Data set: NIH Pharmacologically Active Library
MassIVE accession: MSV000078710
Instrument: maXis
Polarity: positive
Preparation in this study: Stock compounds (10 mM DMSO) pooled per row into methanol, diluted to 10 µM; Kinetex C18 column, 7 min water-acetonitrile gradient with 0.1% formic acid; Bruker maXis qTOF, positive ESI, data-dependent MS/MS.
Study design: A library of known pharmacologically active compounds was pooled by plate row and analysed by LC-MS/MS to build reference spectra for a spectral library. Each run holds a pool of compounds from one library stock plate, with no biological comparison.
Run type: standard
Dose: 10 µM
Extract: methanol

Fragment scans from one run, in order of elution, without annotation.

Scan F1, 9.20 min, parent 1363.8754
Top (60-100%): 701.410
High (25-60%): 702.409
Mid (5-25%): 495.259 633.772 685.433 703.410 704.408
Low (0-5%): 541.704 663.442 936.604

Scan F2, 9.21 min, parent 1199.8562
Top (60-100%): 537.390 538.394 685.431
High (25-60%): 539.390
Mid (5-25%): 108.950 258.871 391.210 414.035 536.159 686.441

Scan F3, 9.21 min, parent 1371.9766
Top (60-100%): 551.326 608.391 663.454 664.459
High (25-60%): 496.268 552.330 607.394 685.420 703.424 708.511

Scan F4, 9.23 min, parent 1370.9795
Top (60-100%): 663.451 664.447
High (25-60%): 551.325 552.327 607.387 608.384 685.426 703.406 704.407 708.523

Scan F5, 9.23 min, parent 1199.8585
Top (60-100%): 537.395 685.428
High (25-60%): 538.399 686.435
Mid (5-25%): 214.183 539.393 684.778 687.433 942.026 1109.234

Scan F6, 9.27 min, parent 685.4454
Top (60-100%): 441.204 496.274 553.343 609.403
High (25-60%): 241.203 341.304 497.272 552.339 604.527 671.284

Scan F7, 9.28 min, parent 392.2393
Top (60-100%): 269.025 287.037 305.048
High (25-60%): 119.086 206.060 209.759 251.011 288.835 306.059 383.139

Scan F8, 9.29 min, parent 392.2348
Top (60-100%): 147.117 287.034 305.042
High (25-60%): 87.074 149.030 232.857 258.993 269.026 293.062 296.033

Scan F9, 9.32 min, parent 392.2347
Top (60-100%): 147.117 269.024 305.050
High (25-60%): 105.070 166.916 220.855 252.018 309.158 325.052 343.794

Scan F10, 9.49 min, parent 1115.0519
Top (60-100%): 194.035 196.032
Mid (5-25%): 129.168 158.974 174.004 705.695 745.851 861.826 916.026 962.582

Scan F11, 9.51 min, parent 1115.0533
Top (60-100%): 194.034
High (25-60%): 196.032
Mid (5-25%): 166.813 197.038 204.017 227.740 491.263 584.691 740.009 909.652

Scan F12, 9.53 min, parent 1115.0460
Top (60-100%): 194.037
High (25-60%): 196.032
Mid (5-25%): 51.898 96.932 198.109 199.108 206.025 222.007 700.644 924.957

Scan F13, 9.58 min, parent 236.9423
Top (60-100%): 165.901 193.912
High (25-60%): 88.052 120.954 124.102 133.913 178.914 180.918 181.918 201.929

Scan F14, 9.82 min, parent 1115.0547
Top (60-100%): 194.036 196.032
High (25-60%): 195.043 195.093
Mid (5-25%): 44.933 52.918 193.085 193.786 790.691 805.732

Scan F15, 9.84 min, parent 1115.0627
Top (60-100%): 194.035
High (25-60%): 195.039 196.033
Mid (5-25%): 175.786 187.057 192.020 526.950 791.598 921.203 943.975

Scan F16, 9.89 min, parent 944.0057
Top (60-100%): 610.841 638.099 642.607 709.641 794.132
High (25-60%): 502.974 658.031 901.974
Mid (5-25%): 199.169

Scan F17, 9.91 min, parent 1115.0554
Top (60-100%): 194.035
High (25-60%): 196.032
Mid (5-25%): 101.013 107.968 176.026 192.017 192.064 195.036 202.025 666.071
